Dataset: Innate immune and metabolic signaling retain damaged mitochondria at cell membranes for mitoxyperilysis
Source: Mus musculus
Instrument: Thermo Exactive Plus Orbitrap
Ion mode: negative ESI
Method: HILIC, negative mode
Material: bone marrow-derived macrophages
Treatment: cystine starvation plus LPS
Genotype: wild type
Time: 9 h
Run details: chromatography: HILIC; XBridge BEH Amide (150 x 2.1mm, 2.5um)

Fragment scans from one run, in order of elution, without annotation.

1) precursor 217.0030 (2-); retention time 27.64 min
strong (>30%): 59.0133 174.9926
medium (5-30%): 156.9995 217.0029

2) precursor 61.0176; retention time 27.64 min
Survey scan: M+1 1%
strong (>30%): 61.0176
medium (5-30%): 60.9881
weak (<5%): 60.9926

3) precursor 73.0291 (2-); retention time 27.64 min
strong (>30%): 73.0291
weak (<5%): 51.2968 52.2042 54.0205 54.1578 55.0835 61.3644 62.3506 63.7882 63.9781 64.7742 68.2955 70.5382 76.4498

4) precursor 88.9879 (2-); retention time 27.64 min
strong (>30%): 59.0133 60.9926
medium (5-30%): 88.9879
weak (<5%): 55.1728 64.7176 68.6651 72.7194 76.0048 76.2196 77.7515 91.3959 91.6320 103.7068

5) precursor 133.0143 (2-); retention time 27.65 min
strong (>30%): 71.0135 115.0037 133.0143
medium (5-30%): 59.0133 72.9928 89.0243
weak (<5%): 75.0083

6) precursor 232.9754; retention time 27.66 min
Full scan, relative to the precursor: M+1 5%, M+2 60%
strong (>30%): 59.0133
medium (5-30%): 188.9857

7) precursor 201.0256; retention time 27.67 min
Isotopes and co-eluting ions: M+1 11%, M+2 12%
strong (>30%): 59.0133
medium (5-30%): 157.0358 201.0256
weak (<5%): 159.0150

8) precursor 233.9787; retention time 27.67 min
strong (>30%): 59.0133
medium (5-30%): 60.0166
weak (<5%): 189.9890

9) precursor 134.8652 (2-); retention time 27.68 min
strong (>30%): 134.8654
weak (<5%): 76.9697 107.0500

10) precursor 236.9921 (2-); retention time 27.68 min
strong (>30%): 59.0133 194.9818
medium (5-30%): 133.9682 176.9712 177.9581

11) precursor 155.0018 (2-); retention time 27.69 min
strong (>30%): 64.9158 68.7803 71.3436 72.9928 89.0532 97.4052 106.9758 111.0454 111.0817 112.6264 118.5709 119.4346 128.4745 139.8923

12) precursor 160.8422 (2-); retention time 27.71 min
strong (>30%): 160.8423
weak (<5%): 145.8908

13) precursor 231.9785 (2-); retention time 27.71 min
strong (>30%): 59.0133
medium (5-30%): 187.9888

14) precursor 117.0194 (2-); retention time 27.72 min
strong (>30%): 73.0291
medium (5-30%): 99.0088 117.0194
weak (<5%): 59.0133 71.0498

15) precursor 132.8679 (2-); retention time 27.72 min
strong (>30%): 132.8679
medium (5-30%): 71.0134 115.0037
weak (<5%): 72.9928 75.0084 88.9541 89.0242

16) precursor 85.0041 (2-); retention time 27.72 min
strong (>30%): 85.0041
medium (5-30%): 57.9928
weak (<5%): 50.0413 96.4042

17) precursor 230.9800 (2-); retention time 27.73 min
strong (>30%): 59.0133
medium (5-30%): 186.9902

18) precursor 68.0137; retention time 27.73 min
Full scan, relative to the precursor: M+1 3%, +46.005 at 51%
strong (>30%): 50.0029 68.0137
weak (<5%): 65.9980

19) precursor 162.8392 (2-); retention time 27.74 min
strong (>30%): 162.8392
weak (<5%): 119.0502

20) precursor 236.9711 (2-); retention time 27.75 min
strong (>30%): 59.0133 194.9818
medium (5-30%): 133.9682 176.9712 177.9581

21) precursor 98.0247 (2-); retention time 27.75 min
strong (>30%): 98.0247
weak (<5%): 50.7847 52.2405 53.1478 63.4469 64.0342 66.4429 68.7447 70.0294 82.7979 87.1368 93.0458 94.4230 118.1288

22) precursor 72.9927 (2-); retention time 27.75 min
strong (>30%): 72.9927
weak (<5%): 57.4906 57.9646 60.4459 77.0021 79.9608 85.5219 86.5089

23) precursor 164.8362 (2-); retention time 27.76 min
strong (>30%): 164.8362
weak (<5%): 93.0344 118.8992 122.8945

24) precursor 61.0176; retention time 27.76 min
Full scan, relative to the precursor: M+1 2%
strong (>30%): 61.0176
medium (5-30%): 60.9881
weak (<5%): 60.9925

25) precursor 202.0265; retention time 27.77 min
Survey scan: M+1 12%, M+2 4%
strong (>30%): 59.0133
medium (5-30%): 60.0166 158.0362 202.0267
weak (<5%): 159.8943 160.0163

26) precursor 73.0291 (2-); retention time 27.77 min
strong (>30%): 73.0291
weak (<5%): 51.2219 51.4457 51.6937 57.1003 61.4044 70.6383 77.3961 84.6678

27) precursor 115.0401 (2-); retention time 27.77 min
strong (>30%): 71.0498 115.0401
medium (5-30%): 59.0133 71.0134 97.0294
weak (<5%): 53.6449 66.8829 73.0404 75.0391 88.1343 94.8770 96.3915 102.0947 131.9232

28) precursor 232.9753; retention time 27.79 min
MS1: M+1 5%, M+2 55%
strong (>30%): 59.0133
medium (5-30%): 188.9857

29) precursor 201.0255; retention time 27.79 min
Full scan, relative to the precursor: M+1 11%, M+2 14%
strong (>30%): 59.0133
medium (5-30%): 157.0357 201.0257
weak (<5%): 159.0150

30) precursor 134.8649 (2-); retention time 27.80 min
strong (>30%): 134.8654
weak (<5%): 76.9697 91.0552 91.6325

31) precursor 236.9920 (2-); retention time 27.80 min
strong (>30%): 59.0133 194.9818
medium (5-30%): 133.9682 176.9710 177.9581

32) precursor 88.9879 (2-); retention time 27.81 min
strong (>30%): 59.0133 60.9925
medium (5-30%): 59.5514 62.0041 65.3160 70.4901 76.3084 76.8805 80.5448 88.9878 91.6319 91.6343
weak (<5%): 52.8021 76.1341

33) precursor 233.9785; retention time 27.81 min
strong (>30%): 59.0133 60.0166
weak (<5%): 189.9890

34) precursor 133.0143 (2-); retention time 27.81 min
strong (>30%): 71.0134 115.0037 133.0144
medium (5-30%): 72.9927
weak (<5%): 59.0132 75.0084 89.0242

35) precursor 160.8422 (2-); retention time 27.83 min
strong (>30%): 160.8422
weak (<5%): 160.8927 160.9142

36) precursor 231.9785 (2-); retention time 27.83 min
strong (>30%): 59.0133
medium (5-30%): 187.9887

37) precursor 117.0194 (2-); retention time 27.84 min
strong (>30%): 73.0291 117.0194
medium (5-30%): 99.0087
weak (<5%): 59.0133

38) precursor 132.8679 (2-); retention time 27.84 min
strong (>30%): 115.0037 132.8679
medium (5-30%): 71.0134
weak (<5%): 72.9927 75.0083 89.0244

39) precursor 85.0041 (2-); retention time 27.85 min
strong (>30%): 85.0042
medium (5-30%): 57.9929
weak (<5%): 50.0029 50.8391 55.5959 68.8449 87.6689 91.7728 92.9790 96.6330 98.6937 101.9379

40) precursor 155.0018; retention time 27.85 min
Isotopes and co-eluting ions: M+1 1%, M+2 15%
strong (>30%): 51.9521 52.0757 72.9927 103.9256 111.0816 113.0610 127.9476 129.1453 139.8924

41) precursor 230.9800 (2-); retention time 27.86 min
strong (>30%): 59.0133
medium (5-30%): 186.9905
weak (<5%): 170.9783

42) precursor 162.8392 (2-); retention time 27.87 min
strong (>30%): 162.8393
weak (<5%): 119.0503

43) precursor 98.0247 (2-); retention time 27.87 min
strong (>30%): 98.0247
weak (<5%): 53.8458 58.8046 59.5656 71.0134 73.3407 76.2537 91.6334 94.8801 103.7075 103.8036 110.6231

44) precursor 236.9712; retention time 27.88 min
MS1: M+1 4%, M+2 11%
strong (>30%): 59.0133 194.9818
medium (5-30%): 133.9682 176.9712 177.9582

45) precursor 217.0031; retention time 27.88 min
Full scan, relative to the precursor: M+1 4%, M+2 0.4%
strong (>30%): 59.0133 174.9926
medium (5-30%): 156.9993 217.0031
weak (<5%): 114.9888

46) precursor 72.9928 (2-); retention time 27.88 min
strong (>30%): 72.9927
weak (<5%): 51.2717 52.5011 55.2246 55.6291 56.3296 58.7631 61.7629 62.1794 63.5074 75.1473 88.2885

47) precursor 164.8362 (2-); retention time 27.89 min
strong (>30%): 164.8362
weak (<5%): 91.6333 93.0345 118.8993 120.9150

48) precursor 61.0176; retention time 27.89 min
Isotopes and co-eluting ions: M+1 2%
strong (>30%): 61.0176
medium (5-30%): 60.9881
weak (<5%): 60.9926

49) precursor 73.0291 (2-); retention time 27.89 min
strong (>30%): 73.0291
weak (<5%): 53.2650 53.8281 56.3723 59.5223 62.0015 66.2510 67.9677 69.9078 88.5785

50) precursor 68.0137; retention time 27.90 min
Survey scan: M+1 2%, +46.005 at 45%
strong (>30%): 50.0030 68.0137
weak (<5%): 65.9981

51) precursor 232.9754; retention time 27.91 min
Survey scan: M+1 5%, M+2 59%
strong (>30%): 59.0133
medium (5-30%): 188.9857

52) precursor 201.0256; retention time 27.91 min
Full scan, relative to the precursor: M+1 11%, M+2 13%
strong (>30%): 59.0133
medium (5-30%): 157.0358 201.0257
weak (<5%): 159.0151

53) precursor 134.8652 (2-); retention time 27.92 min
strong (>30%): 134.8655
weak (<5%): 91.6328 113.3193 131.3791

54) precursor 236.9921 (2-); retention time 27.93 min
strong (>30%): 59.0133 194.9818
medium (5-30%): 133.9682 176.9712
weak (<5%): 177.9581

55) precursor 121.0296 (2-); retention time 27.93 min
strong (>30%): 121.0296
weak (<5%): 51.5433 53.3518 69.2876 93.0346 98.8940 101.3846 112.7610 113.3497

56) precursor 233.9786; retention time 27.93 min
strong (>30%): 59.0133 60.0166
medium (5-30%): 189.9890

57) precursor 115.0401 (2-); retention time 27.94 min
strong (>30%): 71.0498 115.0401
medium (5-30%): 59.0133 71.0134 73.0404 97.0294
weak (<5%): 53.1170 66.1226 76.2984 78.3267 79.6987 97.8948 104.5752 105.2320

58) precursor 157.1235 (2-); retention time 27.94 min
strong (>30%): 157.1234
medium (5-30%): 59.0133 75.0084 97.0658 113.0972 114.9888
weak (<5%): 85.0658 93.4881 113.0610 125.2606 139.0768 141.8905 170.2305 176.2844

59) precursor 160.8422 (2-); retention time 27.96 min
strong (>30%): 160.8422
weak (<5%): 145.8908

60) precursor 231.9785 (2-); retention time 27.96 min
strong (>30%): 59.0133
medium (5-30%): 187.9887

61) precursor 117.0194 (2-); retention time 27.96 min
strong (>30%): 73.0291
medium (5-30%): 99.0088 117.0194
weak (<5%): 59.0133 71.0498

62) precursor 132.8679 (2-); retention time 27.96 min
strong (>30%): 132.8679
medium (5-30%): 71.0134 115.0037
weak (<5%): 72.9926 75.0084 89.0243 117.4587 137.2606 151.0328

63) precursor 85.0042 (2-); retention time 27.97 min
strong (>30%): 85.0041
medium (5-30%): 57.9928
weak (<5%): 50.9801 52.9340 53.7559 55.9956 70.6058 73.0515 77.8149 80.6776 81.5779 93.2891 97.2039 98.8431

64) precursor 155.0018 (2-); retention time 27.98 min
strong (>30%): 50.2984 51.3567 51.5388 52.9477 56.0464 59.0133 62.6579 63.1508 64.7622 66.8646 79.5079 102.7116 111.0815

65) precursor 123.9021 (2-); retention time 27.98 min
strong (>30%): 123.9021
weak (<5%): 50.2153 51.5131 53.4926 65.1456 65.8058 70.3578 70.4947 75.7868 80.0504 118.9235 136.6715 144.8700

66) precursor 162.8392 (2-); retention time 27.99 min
strong (>30%): 162.8392
weak (<5%): 162.8936

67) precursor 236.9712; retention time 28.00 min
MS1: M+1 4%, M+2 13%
strong (>30%): 59.0133 194.9818
medium (5-30%): 133.9682 176.9711 177.9581

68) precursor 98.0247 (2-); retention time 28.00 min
strong (>30%): 98.0247
weak (<5%): 61.6234 63.9104 75.6675 79.6966 81.6019 84.5524 86.0753 87.4078 88.4924 103.0161 104.8445 106.7987 114.6631

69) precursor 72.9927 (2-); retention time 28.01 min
strong (>30%): 72.9927
weak (<5%): 53.1262 54.7927 55.9624 62.3513 62.9096 64.6264 67.3830 75.7087 76.3478 78.4318 79.0564 88.4389

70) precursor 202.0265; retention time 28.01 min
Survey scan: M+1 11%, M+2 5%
strong (>30%): 59.0133
medium (5-30%): 60.0166 158.0364 202.0273

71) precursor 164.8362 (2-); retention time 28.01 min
strong (>30%): 164.8362
weak (<5%): 93.0344 118.8990 162.4584

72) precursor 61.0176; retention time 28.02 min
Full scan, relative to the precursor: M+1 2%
strong (>30%): 61.0176
medium (5-30%): 60.9881
weak (<5%): 60.9926

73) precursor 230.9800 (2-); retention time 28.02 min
strong (>30%): 59.0133
medium (5-30%): 186.9908
weak (<5%): 170.9784

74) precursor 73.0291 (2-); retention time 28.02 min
strong (>30%): 73.0291
weak (<5%): 52.3159 64.0886 64.8769 66.8798 77.1397 80.4336 88.1051 88.8360

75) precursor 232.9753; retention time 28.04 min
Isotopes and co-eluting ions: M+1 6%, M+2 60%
strong (>30%): 59.0133
medium (5-30%): 188.9856

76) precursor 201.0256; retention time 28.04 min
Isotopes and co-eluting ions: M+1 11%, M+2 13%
strong (>30%): 59.0133
medium (5-30%): 157.0357 201.0257
weak (<5%): 159.0149

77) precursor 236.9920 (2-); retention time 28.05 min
strong (>30%): 59.0133 194.9818
medium (5-30%): 133.9682 176.9713 177.9580

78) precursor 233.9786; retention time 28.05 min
strong (>30%): 59.0133 60.0166
medium (5-30%): 189.9890

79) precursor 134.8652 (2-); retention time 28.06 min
strong (>30%): 134.8654
weak (<5%): 91.0551

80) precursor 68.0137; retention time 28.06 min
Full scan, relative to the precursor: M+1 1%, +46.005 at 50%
strong (>30%): 50.0030 68.0137
weak (<5%): 65.9980

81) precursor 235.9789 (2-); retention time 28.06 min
strong (>30%): 59.0133
medium (5-30%): 60.0166
weak (<5%): 131.9726 132.9760 176.9663

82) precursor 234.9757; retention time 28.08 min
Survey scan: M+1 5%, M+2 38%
strong (>30%): 59.0133
medium (5-30%): 131.9727 175.9625

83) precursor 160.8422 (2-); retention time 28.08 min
strong (>30%): 160.8422
weak (<5%): 145.8908

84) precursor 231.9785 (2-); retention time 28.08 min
strong (>30%): 59.0133
medium (5-30%): 187.9887

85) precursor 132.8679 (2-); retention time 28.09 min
strong (>30%): 132.8679
medium (5-30%): 71.0135 115.0037
weak (<5%): 59.0133 72.9927 75.0084 89.0243

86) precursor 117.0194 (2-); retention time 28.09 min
strong (>30%): 73.0291 117.0194
medium (5-30%): 99.0088
weak (<5%): 59.0133 71.0498

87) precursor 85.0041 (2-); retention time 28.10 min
strong (>30%): 85.0041
medium (5-30%): 57.9928
weak (<5%): 57.7743 57.9947 58.2702 61.5144 61.8540 67.0291 73.6277 75.9703 79.7466 82.5742 90.9455 92.4529

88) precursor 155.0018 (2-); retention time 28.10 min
strong (>30%): 59.0133 82.1595 92.8062 100.0929 101.8249 111.0814 113.0613 116.1669 117.0516 120.1264 124.9112 127.1649 139.8920 150.9330

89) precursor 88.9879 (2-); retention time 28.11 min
strong (>30%): 59.0133 60.9925
medium (5-30%): 88.9878
weak (<5%): 55.4719 58.9626 65.7613 67.2690 79.5264 106.7627

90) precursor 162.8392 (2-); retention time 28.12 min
strong (>30%): 162.8393
weak (<5%): 162.8935

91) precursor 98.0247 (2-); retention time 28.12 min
strong (>30%): 98.0247
weak (<5%): 51.2273 53.6773 54.3456 63.0430 66.9961 68.9011 71.0135 77.6366 90.3530 104.2798 110.5319 113.9738
